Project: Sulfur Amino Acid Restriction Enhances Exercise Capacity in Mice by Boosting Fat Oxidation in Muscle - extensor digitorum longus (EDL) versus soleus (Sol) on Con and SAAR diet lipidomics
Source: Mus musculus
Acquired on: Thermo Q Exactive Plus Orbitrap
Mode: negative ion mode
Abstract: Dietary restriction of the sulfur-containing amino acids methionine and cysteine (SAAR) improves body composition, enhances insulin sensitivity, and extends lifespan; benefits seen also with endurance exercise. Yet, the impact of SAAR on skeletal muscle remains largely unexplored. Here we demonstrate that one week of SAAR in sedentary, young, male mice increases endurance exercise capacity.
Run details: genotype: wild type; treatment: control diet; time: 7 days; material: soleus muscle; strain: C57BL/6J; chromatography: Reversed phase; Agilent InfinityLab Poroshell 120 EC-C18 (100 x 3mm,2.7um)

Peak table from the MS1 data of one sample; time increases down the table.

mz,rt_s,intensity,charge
886.607,1045,1.6e5,-
911.818,1045,1.2e5,-
724.988,1045,1.1e5,-
927.729,1047,6.6e5,1
746.641,1047,5.0e5,-
910.649,1047,4.2e5,1
697.657,1047,1.5e5,-
748.989,1047,1.3e5,-
972.713,1048,1.0e6,1
900.746,1048,1.7e5,-
783.698,1048,1.7e5,1
877.714,1049,7.2e5,-
880.688,1049,3.7e5,-
565.521,1051,1.8e5,1
757.647,1051,1.2e5,-
313.218,1051,9.5e4,-
577.593,1052,6.4e5,1
808.613,1052,3.5e5,-
831.817,1052,3.2e5,1
760.295,1052,1.9e5,1
904.872,1052,1.5e5,-
932.904,1052,1.2e5,-
808.424,1052,1.1e5,-
744.280,1052,1.1e5,-
957.735,1054,4.2e5,-
757.611,1055,4.4e5,-
954.749,1055,3.8e5,-
734.669,1055,2.3e5,-
696.634,1055,1.7e5,-
758.973,1055,1.7e5,-
984.880,1055,1.0e5,-
223.134,1055,9.9e4,-
772.666,1056,4.4e5,1
871.848,1056,1.3e5,1
762.634,1058,8.6e5,-
563.577,1058,3.0e5,1
822.642,1058,2.4e5,-
741.616,1059,8.9e5,-
904.733,1059,8.8e5,-
707.668,1059,3.7e5,-
